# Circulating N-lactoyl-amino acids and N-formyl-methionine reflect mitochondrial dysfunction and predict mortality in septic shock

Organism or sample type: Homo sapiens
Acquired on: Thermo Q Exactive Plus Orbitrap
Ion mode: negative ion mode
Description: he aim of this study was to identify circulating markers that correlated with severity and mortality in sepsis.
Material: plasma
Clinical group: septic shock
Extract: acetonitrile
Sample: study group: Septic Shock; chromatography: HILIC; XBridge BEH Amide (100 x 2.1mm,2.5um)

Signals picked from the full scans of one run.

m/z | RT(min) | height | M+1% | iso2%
134.895 | 4.83 | 1.5e5 | - | -
366.109 | 4.83 | 7.5e4 | - | -
165.023 | 4.83 | 7.4e4 | - | -
171.066 | 4.83 | 7.1e4 | - | -
346.038 | 4.83 | 6.9e4 | - | -
344.073 | 4.83 | 6.7e4 | - | -
286.017 | 4.83 | 6.2e4 | - | -
238.025 | 4.83 | 6.1e4 | - | -
145.014 | 4.83 | 6.0e4 | - | -
484.173 | 4.83 | 5.1e4 | - | -
284.051 | 4.83 | 4.5e4 | - | -
192.030 | 4.83 | 3.0e4 | - | -
329.028 | 4.85 | 5.2e5 | - | -
134.028 | 4.85 | 2.9e5 | - | -
197.082 | 4.85 | 1.6e5 | - | -
201.965 | 4.85 | 1.3e5 | - | -
327.063 | 4.85 | 7.9e4 | - | -
333.057 | 4.85 | 7.7e4 | - | -
128.029 | 4.85 | 7.2e4 | - | -
221.951 | 4.85 | 6.6e4 | - | -
201.038 | 4.85 | 4.6e4 | - | -
156.998 | 4.85 | 3.9e4 | - | -
186.088 | 4.85 | 3.3e4 | - | -
103.004 | 4.87 | 7.1e5 | - | -
198.075 | 4.87 | 3.6e5 | - | -
206.010 | 4.87 | 3.0e5 | - | -
296.135 | 4.87 | 2.2e5 | - | -
117.069 | 4.87 | 1.9e5 | - | -
156.053 | 4.87 | 1.3e5 | - | -
307.047 | 4.87 | 8.9e4 | - | -
181.966 | 4.87 | 8.8e4 | - | -
936.952 | 4.87 | 7.5e4 | - | -
156.064 | 4.87 | 6.0e4 | - | -
818.990 | 4.87 | 5.6e4 | - | -
281.067 | 4.87 | 4.3e4 | - | -
108.020 | 4.87 | 3.3e4 | - | -
225.062 | 4.87 | 2.7e4 | - | -
948.916 | 4.89 | 8.4e5 | 29 | 7
271.004 | 4.89 | 6.0e5 | - | -
126.905 | 4.89 | 5.8e5 | - | -
104.991 | 4.89 | 3.5e5 | - | -
249.022 | 4.89 | 2.3e5 | - | -
326.109 | 4.89 | 2.2e5 | - | -
210.038 | 4.89 | 1.6e5 | - | -
966.924 | 4.89 | 1.1e5 | - | -
227.961 | 4.89 | 9.8e4 | - | -
104.036 | 4.89 | 9.2e4 | - | -
104.989 | 4.89 | 9.1e4 | - | -
189.040 | 4.89 | 8.3e4 | - | -
97.769 | 4.89 | 8.2e4 | - | -
291.108 | 4.89 | 7.9e4 | - | -
418.001 | 4.89 | 6.9e4 | - | -
349.125 | 4.89 | 6.2e4 | - | -
206.049 | 4.89 | 6.1e4 | - | -
273.000 | 4.89 | 5.3e4 | - | -
353.007 | 4.89 | 3.8e4 | - | -
227.005 | 4.89 | 3.1e4 | - | -
275.032 | 4.91 | 1.3e5 | - | -
174.077 | 4.91 | 1.1e5 | - | -
150.017 | 4.91 | 1.1e5 | - | -
961.897 | 4.91 | 1.1e5 | - | -
129.032 | 4.91 | 1.0e5 | - | -
122.025 | 4.91 | 6.3e4 | - | -
156.001 | 4.91 | 4.8e4 | - | -
356.120 | 4.91 | 3.5e4 | - | -
159.066 | 4.91 | 3.4e4 | - | -
102.056 | 4.93 | 2.1e5 | - | -
338.109 | 4.93 | 1.7e5 | - | -
253.072 | 4.93 | 1.5e5 | - | -
223.098 | 4.93 | 1.1e5 | - | -
164.000 | 4.93 | 8.2e4 | - | -
362.159 | 4.93 | 4.8e4 | - | -
232.020 | 4.93 | 3.8e4 | - | -
185.994 | 4.93 | 3.4e4 | - | -
187.097 | 4.93 | 3.0e4 | - | -
288.014 | 4.95 | 5.7e4 | - | -
179.108 | 4.95 | 5.3e4 | - | -
145.050 | 4.95 | 5.3e4 | - | -
331.072 | 4.97 | 8.4e5 | - | -
102.056 | 4.97 | 5.8e5 | - | -
399.130 | 4.97 | 2.4e5 | - | -
116.972 | 4.97 | 1.5e5 | - | -
181.009 | 4.97 | 1.1e5 | - | -
334.081 | 4.97 | 7.5e4 | - | -
141.012 | 4.97 | 6.2e4 | - | -
267.124 | 4.97 | 6.0e4 | - | -
158.939 | 4.97 | 3.2e4 | - | -
245.043 | 4.99 | 5.0e5 | - | -
142.020 | 4.99 | 4.5e5 | - | -
82.954 | 4.99 | 2.7e5 | - | -
255.087 | 4.99 | 2.2e5 | - | -
293.069 | 4.99 | 2.0e5 | - | -
283.029 | 4.99 | 5.1e4 | - | -
348.102 | 5.01 | 8.7e5 | 20 | -
264.088 | 5.01 | 8.7e5 | - | -
128.072 | 5.01 | 7.5e5 | - | -
261.028 | 5.01 | 6.7e5 | - | -
165.005 | 5.01 | 3.4e5 | - | -
270.125 | 5.01 | 3.2e5 | - | -
929.886 | 5.01 | 2.7e5 | - | -
414.074 | 5.01 | 2.7e5 | - | -
247.093 | 5.01 | 2.3e5 | - | -
192.034 | 5.01 | 2.0e5 | - | -
230.115 | 5.01 | 1.4e5 | - | -
158.046 | 5.01 | 1.3e5 | - | -
193.018 | 5.01 | 1.1e5 | - | -
175.051 | 5.01 | 1.1e5 | - | -
332.129 | 5.01 | 1.0e5 | - | -
345.104 | 5.03 | 7.1e5 | - | -
180.034 | 5.03 | 6.4e5 | - | -
218.093 | 5.03 | 5.9e5 | - | -
183.040 | 5.03 | 5.4e5 | - | -
283.068 | 5.03 | 5.0e5 | - | -
567.317 | 5.03 | 5.0e5 | 31 | -
382.135 | 5.03 | 4.7e5 | - | -
160.061 | 5.03 | 4.7e5 | - | -
233.039 | 5.03 | 4.6e5 | - | -
142.051 | 5.03 | 4.1e5 | - | -
663.004 | 5.03 | 3.9e5 | - | -
203.067 | 5.03 | 3.8e5 | - | -
246.088 | 5.03 | 3.7e5 | - | -
125.007 | 5.03 | 3.3e5 | - | -
365.093 | 5.03 | 2.9e5 | - | -
360.097 | 5.03 | 2.7e5 | - | -
183.029 | 5.03 | 2.7e5 | - | -
278.062 | 5.03 | 2.1e5 | - | -
610.120 | 5.03 | 2.1e5 | - | -
115.053 | 5.03 | 1.5e5 | - | -
263.046 | 5.03 | 1.4e5 | - | -
112.040 | 5.03 | 1.4e5 | - | -
313.115 | 5.03 | 1.3e5 | - | -
292.140 | 5.03 | 1.3e5 | - | -
299.136 | 5.05 | 9.1e5 | - | -
242.052 | 5.05 | 8.1e5 | - | -
435.136 | 5.05 | 8.1e5 | - | -
111.020 | 5.05 | 7.0e5 | - | -
219.045 | 5.05 | 6.5e5 | - | -
79.957 | 5.05 | 6.3e5 | - | -
438.146 | 5.05 | 6.3e5 | - | -
73.020 | 5.05 | 5.6e5 | - | -
203.104 | 5.05 | 5.3e5 | - | -
296.135 | 5.05 | 5.2e5 | - | -
146.082 | 5.05 | 4.2e5 | - | -
185.066 | 5.05 | 3.8e5 | - | -
173.093 | 5.05 | 2.7e5 | - | -
253.561 | 5.05 | 2.4e5 | - | -
302.155 | 5.05 | 1.6e5 | - | -
375.141 | 5.05 | 1.5e5 | - | -
209.067 | 5.05 | 1.3e5 | - | -
324.094 | 5.05 | 1.3e5 | - | -
340.125 | 5.05 | 1.2e5 | - | -
550.099 | 5.05 | 1.1e5 | - | -
108.030 | 5.05 | 9.6e4 | - | -
364.161 | 5.07 | 8.5e5 | 16 | -
148.052 | 5.07 | 8.4e5 | - | -
285.083 | 5.07 | 7.5e5 | - | -
370.181 | 5.07 | 6.9e5 | - | -
179.047 | 5.07 | 5.9e5 | - | -
291.103 | 5.07 | 5.8e5 | - | -
272.098 | 5.07 | 4.8e5 | - | -
241.093 | 5.07 | 3.7e5 | - | -
163.061 | 5.07 | 3.0e5 | - | -
371.140 | 5.07 | 2.6e5 | - | -
147.030 | 5.07 | 2.5e5 | - | -
225.054 | 5.07 | 2.2e5 | - | -
199.097 | 5.07 | 2.1e5 | - | -
369.121 | 5.07 | 1.9e5 | - | -
186.077 | 5.07 | 1.7e5 | - | -
96.009 | 5.07 | 1.5e5 | - | -
353.157 | 5.07 | 1.0e5 | - | -
326.146 | 5.07 | 1.0e5 | - | -
248.072 | 5.09 | 7.6e5 | - | -
311.666 | 5.09 | 7.0e5 | 44 | -
404.708 | 5.09 | 4.9e5 | 55 | -
278.118 | 5.09 | 3.4e5 | - | -
112.017 | 5.09 | 3.4e5 | - | -
259.013 | 5.09 | 3.1e5 | - | -
312.094 | 5.09 | 3.0e5 | - | -
491.729 | 5.09 | 2.8e5 | - | -
201.113 | 5.09 | 2.8e5 | - | -
271.067 | 5.09 | 2.6e5 | - | -
118.045 | 5.09 | 2.4e5 | - | -
153.059 | 5.09 | 2.3e5 | - | -
264.072 | 5.09 | 2.2e5 | - | -
893.910 | 5.09 | 2.0e5 | - | -
277.087 | 5.09 | 1.7e5 | - | -
153.092 | 5.09 | 1.6e5 | - | -
130.041 | 5.09 | 1.4e5 | - | -
99.020 | 5.09 | 1.4e5 | - | -
192.088 | 5.09 | 9.8e4 | - | -
179.082 | 5.09 | 9.6e4 | - | -
237.091 | 5.11 | 8.7e5 | - | -
252.124 | 5.11 | 7.8e5 | - | -
248.048 | 5.11 | 6.6e5 | - | -
351.036 | 5.11 | 6.5e5 | - | -
269.032 | 5.11 | 5.9e5 | - | -
145.062 | 5.11 | 5.6e5 | - | -
543.281 | 5.11 | 5.4e5 | - | -
191.056 | 5.11 | 5.2e5 | - | -
449.096 | 5.11 | 5.2e5 | - | -
455.116 | 5.11 | 4.8e5 | - | -
494.739 | 5.11 | 3.1e5 | - | -
129.019 | 5.11 | 3.1e5 | - | -
331.145 | 5.11 | 2.8e5 | - | -
325.125 | 5.11 | 2.8e5 | - | -
163.025 | 5.11 | 2.8e5 | - | -
375.130 | 5.11 | 2.7e5 | - | -
215.079 | 5.11 | 2.6e5 | - | -
213.985 | 5.11 | 2.6e5 | - | -
181.018 | 5.11 | 2.2e5 | - | -
84.009 | 5.11 | 1.8e5 | - | -
179.138 | 5.11 | 1.7e5 | - | -
185.162 | 5.11 | 1.5e5 | - | -
119.030 | 5.11 | 1.5e5 | - | -
552.192 | 5.11 | 1.4e5 | - | -
201.088 | 5.11 | 1.2e5 | - | -
179.094 | 5.13 | 7.5e5 | - | -
113.020 | 5.13 | 2.9e5 | - | -
342.123 | 5.13 | 2.4e5 | - | -
348.143 | 5.13 | 2.3e5 | - | -
318.113 | 5.13 | 2.0e5 | - | -
371.126 | 5.13 | 2.0e5 | - | -
88.004 | 5.13 | 1.9e5 | - | -
547.169 | 5.13 | 1.7e5 | - | -
193.035 | 5.13 | 1.6e5 | - | -
133.051 | 5.13 | 1.4e5 | - | -
244.076 | 5.13 | 1.4e5 | - | -
143.021 | 5.13 | 1.1e5 | - | -
232.077 | 5.13 | 8.5e4 | - | -
317.130 | 5.15 | 9.1e5 | - | -
378.151 | 5.15 | 7.4e5 | - | -
368.108 | 5.15 | 7.2e5 | - | -
115.040 | 5.15 | 7.1e5 | - | -
225.061 | 5.15 | 6.4e5 | - | -
202.120 | 5.15 | 5.6e5 | - | -
107.035 | 5.15 | 5.0e5 | - | -
135.024 | 5.15 | 3.7e5 | - | -
314.093 | 5.15 | 3.6e5 | - | -
407.096 | 5.15 | 3.2e5 | - | -
104.062 | 5.15 | 3.2e5 | - | -
125.053 | 5.15 | 2.7e5 | - | -
221.062 | 5.15 | 2.5e5 | - | -
152.056 | 5.15 | 2.5e5 | - | -
325.135 | 5.15 | 2.2e5 | - | -
107.042 | 5.15 | 2.1e5 | - | -
91.059 | 5.15 | 2.0e5 | - | -
201.038 | 5.15 | 1.8e5 | - | -
305.160 | 5.15 | 1.2e5 | - | -
309.132 | 5.15 | 1.2e5 | - | -
235.020 | 5.15 | 1.2e5 | - | -
73.997 | 5.15 | 9.0e4 | - | -
97.030 | 5.17 | 8.1e5 | - | -
99.009 | 5.17 | 8.0e5 | - | -
76.040 | 5.17 | 7.1e5 | - | -
171.066 | 5.17 | 6.4e5 | - | -
192.045 | 5.17 | 5.9e5 | - | -
102.046 | 5.17 | 5.8e5 | - | -
364.136 | 5.17 | 5.7e5 | - | -
231.082 | 5.17 | 5.6e5 | - | -
370.156 | 5.17 | 5.5e5 | - | -
117.033 | 5.17 | 5.2e5 | - | -
112.017 | 5.17 | 5.1e5 | - | -
77.016 | 5.17 | 4.4e5 | - | -
99.045 | 5.17 | 4.4e5 | - | -
94.039 | 5.17 | 3.9e5 | - | -
110.045 | 5.17 | 3.9e5 | - | -
227.079 | 5.17 | 3.6e5 | - | -
159.077 | 5.17 | 3.6e5 | - | -
120.045 | 5.17 | 3.0e5 | - | -
169.070 | 5.17 | 2.4e5 | - | -
74.026 | 5.17 | 2.2e5 | - | -
86.052 | 5.17 | 2.0e5 | - | -
377.146 | 5.17 | 2.0e5 | - | -
183.060 | 5.17 | 1.9e5 | - | -
99.028 | 5.17 | 1.9e5 | - | -
207.051 | 5.17 | 1.6e5 | - | -
114.992 | 5.17 | 1.5e5 | - | -
74.003 | 5.17 | 1.3e5 | - | -
76.028 | 5.17 | 1.3e5 | - | -
171.027 | 5.17 | 1.3e5 | - | -
151.059 | 5.17 | 1.1e5 | - | -
138.056 | 5.17 | 1.1e5 | - | -
381.150 | 5.17 | 1.0e5 | - | -
373.164 | 5.17 | 1.0e5 | - | -
113.989 | 5.17 | 1.0e5 | - | -
117.019 | 5.19 | 6.8e5 | - | -
126.905 | 5.19 | 5.7e5 | - | -
156.027 | 5.19 | 5.2e5 | - | -
135.024 | 5.19 | 5.2e5 | - | -
439.161 | 5.19 | 4.8e5 | - | -
120.057 | 5.19 | 4.0e5 | - | -
135.048 | 5.19 | 3.9e5 | - | -
261.059 | 5.19 | 3.9e5 | - | -
267.079 | 5.19 | 3.0e5 | - | -
321.080 | 5.19 | 2.8e5 | - | -
81.035 | 5.19 | 2.6e5 | - | -
128.005 | 5.19 | 2.1e5 | - | -
91.004 | 5.19 | 1.6e5 | - | -
204.051 | 5.19 | 1.5e5 | - | -
413.116 | 5.19 | 1.4e5 | - | -
134.036 | 5.19 | 1.4e5 | - | -
210.071 | 5.19 | 1.1e5 | - | -
335.129 | 5.19 | 1.1e5 | - | -
178.072 | 5.19 | 1.0e5 | - | -
135.012 | 5.19 | 1.0e5 | - | -
116.025 | 5.19 | 7.3e4 | - | -
153.017 | 5.20 | 6.6e5 | - | -
324.072 | 5.20 | 6.2e5 | - | -
424.128 | 5.20 | 4.8e5 | - | -
181.029 | 5.20 | 3.4e5 | - | -
127.001 | 5.20 | 3.0e5 | - | -
282.119 | 5.20 | 3.0e5 | - | -
288.139 | 5.20 | 2.7e5 | - | -
327.100 | 5.20 | 2.4e5 | - | -
179.135 | 5.20 | 2.3e5 | - | -
401.076 | 5.20 | 2.2e5 | - | -
245.139 | 5.20 | 1.9e5 | - | -
171.041 | 5.20 | 1.5e5 | - | -
282.084 | 5.20 | 1.5e5 | - | -
111.009 | 5.20 | 1.5e5 | - | -
92.064 | 5.20 | 1.3e5 | - | -
127.051 | 5.20 | 1.2e5 | - | -
157.037 | 5.20 | 7.9e4 | - | -
92.026 | 5.20 | 7.8e4 | - | -
215.067 | 5.22 | 5.8e5 | - | -
253.057 | 5.22 | 5.4e5 | - | -
259.076 | 5.22 | 4.6e5 | - | -
244.065 | 5.22 | 4.4e5 | - | -
325.074 | 5.22 | 4.2e5 | - | -
430.148 | 5.22 | 3.9e5 | - | -
215.046 | 5.22 | 2.5e5 | - | -
130.051 | 5.22 | 2.4e5 | - | -
369.110 | 5.22 | 2.0e5 | - | -
162.041 | 5.22 | 1.9e5 | - | -
293.176 | 5.22 | 1.6e5 | - | -
205.051 | 5.22 | 1.3e5 | - | -
84.951 | 5.22 | 8.7e4 | - | -
223.020 | 5.24 | 6.8e5 | - | -
553.189 | 5.24 | 4.5e5 | - | -
559.209 | 5.24 | 3.8e5 | - | -
305.023 | 5.24 | 3.3e5 | - | -
223.056 | 5.24 | 3.2e5 | - | -
203.104 | 5.24 | 3.2e5 | - | -
342.120 | 5.24 | 3.0e5 | - | -
211.061 | 5.24 | 1.8e5 | - | -
125.018 | 5.24 | 1.6e5 | - | -
181.009 | 5.24 | 1.6e5 | - | -
109.041 | 5.24 | 1.1e5 | - | -
217.108 | 5.24 | 1.1e5 | - | -
199.007 | 5.24 | 9.0e4 | - | -
175.025 | 5.26 | 5.7e5 | - | -
756.179 | 5.26 | 4.4e5 | 37 | -
306.549 | 5.26 | 4.2e5 | - | -
377.586 | 5.26 | 3.8e5 | - | -
135.036 | 5.26 | 3.7e5 | - | -
121.029 | 5.26 | 3.5e5 | - | -
286.025 | 5.26 | 3.0e5 | - | -
125.036 | 5.26 | 2.4e5 | - | -
275.054 | 5.26 | 1.8e5 | - | -
133.014 | 5.26 | 1.5e5 | - | -
319.067 | 5.26 | 1.5e5 | - | -
378.140 | 5.26 | 1.4e5 | - | -
176.056 | 5.26 | 6.8e4 | - | -
353.105 | 5.28 | 7.0e5 | - | -
271.006 | 5.28 | 6.3e5 | - | -
256.094 | 5.28 | 5.4e5 | - | -
251.077 | 5.28 | 5.0e5 | - | -
189.003 | 5.28 | 4.7e5 | - | -
278.124 | 5.28 | 4.6e5 | - | -
278.070 | 5.28 | 4.3e5 | - | -
284.145 | 5.28 | 4.1e5 | - | -
245.043 | 5.28 | 4.1e5 | - | -
172.025 | 5.28 | 2.8e5 | - | -
225.088 | 5.28 | 1.8e5 | - | -
126.020 | 5.28 | 1.4e5 | - | -
283.264 | 5.28 | 9.2e4 | - | -
102.064 | 5.28 | 8.9e4 | - | -
157.051 | 5.28 | 7.5e4 | - | -
156.012 | 5.28 | 6.8e4 | - | -
132.020 | 5.28 | 5.9e4 | - | -
329.099 | 5.30 | 8.0e5 | - | -
96.021 | 5.30 | 6.0e5 | - | -
211.028 | 5.30 | 5.6e5 | 9 | -
183.029 | 5.30 | 5.2e5 | - | -
200.986 | 5.30 | 3.5e5 | - | -
191.020 | 5.30 | 2.8e5 | - | -
97.041 | 5.30 | 2.7e5 | - | -
187.097 | 5.30 | 2.6e5 | - | -
195.051 | 5.30 | 2.5e5 | - | -
117.929 | 5.30 | 2.3e5 | - | -
112.999 | 5.30 | 1.2e5 | - | -
87.020 | 5.30 | 1.2e5 | - | -
123.902 | 5.30 | 7.3e4 | - | -
106.041 | 5.30 | 7.0e4 | - | -
100.004 | 5.30 | 7.0e4 | - | -
82.030 | 5.30 | 6.2e4 | - | -
126.031 | 5.30 | 5.5e4 | - | -
122.036 | 5.30 | 4.5e4 | - | -
243.124 | 5.32 | 7.4e5 | - | -
264.998 | 5.32 | 2.0e5 | - | -
